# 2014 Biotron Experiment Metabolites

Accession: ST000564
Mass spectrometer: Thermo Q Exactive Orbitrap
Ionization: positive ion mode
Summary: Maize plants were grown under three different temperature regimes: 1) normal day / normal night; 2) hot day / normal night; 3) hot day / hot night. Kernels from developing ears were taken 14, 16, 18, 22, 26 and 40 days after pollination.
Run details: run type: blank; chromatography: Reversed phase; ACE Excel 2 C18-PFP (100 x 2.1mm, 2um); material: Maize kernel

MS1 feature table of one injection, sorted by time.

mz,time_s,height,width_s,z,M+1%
125.0860,728,9.4e4,1,-,-
99.0559,728,8.3e4,5,-,-
149.0632,728,7.8e4,3,-,-
110.0721,728,7.5e4,1,-,-
92.0379,728,1.8e6,1,-,-
80.0379,728,1.7e6,1,-,-
107.0607,728,1.6e6,1,-,-
91.0295,728,1.2e6,1,-,-
133.0642,728,1.2e6,1,-,-
150.0859,728,1.2e6,1,-,-
108.0695,728,5.8e5,1,-,-
140.0587,728,4.9e5,1,1,9
95.0609,728,4.3e5,1,-,-
110.0482,728,3.6e5,1,-,-
83.0611,728,3.2e5,1,-,-
112.0640,728,2.9e5,1,-,-
126.0660,728,1.5e5,1,-,-
106.0529,728,1.5e5,1,-,-
95.0503,728,1.3e5,3,-,-
71.0374,728,1.2e5,1,-,-
171.1490,728,1.1e5,1,-,-
111.0560,728,1.1e5,1,-,-
104.0375,728,1.1e5,1,-,-
212.1177,728,1.0e5,1,-,-
95.0250,728,8.2e4,1,-,-
119.0613,728,7.5e4,3,-,-
97.0403,728,7.1e4,1,-,-
118.0527,728,7.0e4,1,-,-
126.0791,728,7.0e4,1,-,-
87.0447,728,5.7e4,1,-,-
84.0564,730,6.2e4,3,-,-
149.0925,730,2.4e5,3,-,-
125.0860,730,8.7e4,2,-,-
161.0607,730,8.3e4,1,-,-
132.0564,730,1.5e6,2,-,-
86.0435,730,2.2e5,1,-,-
94.0433,730,9.7e4,2,-,-
153.0898,730,8.4e4,2,-,-
127.0138,730,7.3e4,1,-,-
126.0791,730,6.5e4,3,-,-
108.0569,730,3.0e5,1,-,-
71.0374,730,1.2e5,1,-,-
123.0648,731,2.9e5,1,-,-
82.0452,731,1.1e5,1,-,-
149.0631,733,7.8e4,2,-,-
83.0611,736,3.5e5,2,-,-
100.0396,736,1.6e5,3,-,-
110.0719,736,9.2e4,2,-,-
127.0137,736,8.7e4,1,-,-
97.0402,736,8.0e4,1,-,-
84.0565,736,6.1e4,2,-,-
80.0378,736,1.6e6,1,-,-
92.0378,736,1.6e6,1,-,-
132.0563,736,1.5e6,1,-,-
91.0296,736,1.2e6,1,-,-
133.0642,736,1.1e6,2,-,-
147.0789,736,5.5e5,2,1,7
140.0586,736,4.2e5,1,-,-
95.0609,736,4.1e5,2,-,-
123.0648,736,4.0e5,1,-,-
108.0570,736,3.2e5,2,-,-
110.0481,736,3.2e5,1,-,-
112.0640,736,2.8e5,1,-,-
202.1079,736,2.1e5,2,-,-
177.1093,736,1.7e5,1,-,-
106.0529,736,1.4e5,1,-,-
71.0374,736,1.4e5,1,-,-
95.0503,736,1.3e5,1,-,-
111.0559,736,1.2e5,1,-,-
126.0663,736,1.2e5,2,-,-
153.0895,736,1.0e5,2,-,-
104.0375,736,9.2e4,1,-,-
119.0615,736,8.9e4,1,-,-
95.0250,736,7.8e4,1,-,-
126.0789,736,7.6e4,2,-,-
118.0527,736,7.3e4,1,-,-
159.0671,736,5.5e4,1,-,-
149.0925,736,3.5e5,2,-,-
149.0632,736,1.1e5,1,-,-
125.0865,738,7.5e4,1,-,-
121.0642,739,1.1e5,1,-,-
105.0450,739,1.2e5,3,-,-
122.0714,739,6.0e4,1,-,-
148.0841,739,5.4e4,1,-,-
92.0379,740,1.8e6,1,-,-
132.0565,740,1.6e6,3,-,-
83.0569,740,1.5e6,3,-,-
133.0643,740,1.3e6,3,-,-
91.0295,740,1.3e6,1,-,-
95.0610,740,4.6e5,3,-,-
140.0587,740,4.2e5,3,1,6
83.0611,740,4.0e5,1,-,-
108.0571,740,3.5e5,3,-,-
112.0641,740,3.1e5,3,-,-
202.1079,740,2.0e5,3,-,-
99.0796,740,1.7e5,1,-,-
106.0530,740,1.6e5,1,-,-
126.0661,740,1.6e5,3,-,-
111.0560,740,1.6e5,2,-,-
171.1492,740,1.3e5,3,-,-
71.0373,740,1.3e5,1,-,-
174.0901,740,1.3e5,3,-,-
95.0500,740,1.2e5,1,-,-
104.0374,740,1.1e5,3,-,-
153.0894,740,1.0e5,3,-,-
95.0249,740,9.7e4,1,-,-
118.0526,740,9.6e4,1,-,-
125.0862,740,9.1e4,1,-,-
110.0721,740,7.9e4,3,-,-
99.0561,740,7.7e4,3,-,-
126.0791,740,7.4e4,1,-,-
86.0379,740,7.2e4,1,-,-
166.1091,740,6.3e4,1,-,-
153.0774,740,5.5e4,1,-,-
84.0563,740,6.6e4,1,-,-
97.0403,740,5.9e4,1,-,-
82.0454,740,1.5e5,4,-,-
175.0983,740,5.4e4,3,-,-
121.0644,742,7.3e4,1,-,-
123.0649,743,3.5e5,1,-,-
94.0433,743,1.0e5,1,-,-
85.0304,744,6.3e4,1,-,-
97.0402,745,7.0e4,1,-,-
119.0614,747,1.0e5,3,-,-
123.0649,747,4.8e5,3,-,-
99.0799,747,1.6e5,4,-,-
149.0634,747,1.6e5,2,-,-
95.0251,747,1.2e5,1,-,-
118.0528,747,9.9e4,2,-,-
126.0794,747,7.6e4,2,-,-
84.0691,747,6.0e4,1,-,-
86.0380,747,6.0e4,1,-,-
153.0776,747,5.5e4,1,-,-
149.0926,747,3.7e5,5,-,-
84.0563,747,7.2e4,2,-,-
95.0610,747,4.8e5,2,-,-
121.0586,747,3.9e5,2,-,-
110.0483,747,3.8e5,4,-,-
174.0900,747,1.3e5,2,-,-
171.1491,747,1.2e5,3,-,-
159.0670,747,6.4e4,1,-,-
96.0692,747,6.1e4,1,-,-
91.0296,747,1.5e6,2,-,-
83.0612,747,5.2e5,2,-,-
108.0571,747,4.6e5,1,-,-
71.0374,747,1.6e5,2,-,-
111.0560,747,1.5e5,1,-,-
95.0503,747,1.5e5,2,-,-
125.0863,747,7.8e4,4,-,-
123.0648,749,2.5e5,2,-,-
82.0453,749,1.2e5,1,-,-
94.0433,749,7.1e4,1,-,-
123.0649,751,4.4e5,1,-,-
82.0453,751,2.1e5,3,-,-
147.0791,753,8.6e5,2,1,7
84.0565,753,1.2e5,2,-,-
97.0647,753,5.7e4,1,-,-
383.3364,753,5.6e4,1,-,-
112.0641,753,3.9e5,2,-,-
104.0375,753,1.3e5,2,-,-
110.0721,753,9.7e4,2,-,-
140.0589,753,4.1e5,4,-,-
83.0505,753,3.1e5,2,-,-
174.0900,753,1.8e5,1,-,-
71.0374,753,1.5e5,2,-,-
111.0561,753,1.4e5,2,-,-
99.0560,753,1.3e5,2,-,-
119.0613,753,1.1e5,3,-,-
118.0527,753,9.4e4,2,-,-
126.0792,753,8.8e4,1,-,-
153.0769,753,7.8e4,2,-,-
111.0803,753,6.4e4,2,-,-
175.0981,753,6.4e4,2,-,-
96.0690,753,6.0e4,1,-,-
176.1052,754,1.8e6,2,1,11
91.0296,754,1.6e6,2,-,-
133.0643,754,1.5e6,2,-,-
95.0610,754,5.7e5,2,-,-
83.0612,754,4.5e5,1,-,-
110.0483,754,4.3e5,2,-,-
202.1079,754,2.5e5,2,-,-
106.0530,754,1.9e5,4,-,-
126.0661,754,1.9e5,2,-,-
95.0501,754,1.7e5,2,-,-
105.0450,754,1.5e5,2,-,-
86.0247,754,1.4e5,2,-,-
179.0932,754,1.2e5,3,-,-
153.0896,754,1.1e5,4,-,-
127.0139,754,8.7e4,1,-,-
125.0862,754,8.7e4,4,-,-
97.0403,754,8.2e4,1,-,-
159.0674,754,6.3e4,2,-,-
122.0717,754,6.0e4,3,-,-
108.0570,754,4.8e5,1,-,-
95.0250,754,1.1e5,2,-,-
84.0690,754,6.0e4,2,-,-
123.0649,755,5.7e5,3,-,-
140.0589,757,4.2e5,1,1,4
127.0142,757,5.8e4,1,-,-
149.0925,758,4.6e5,2,-,-
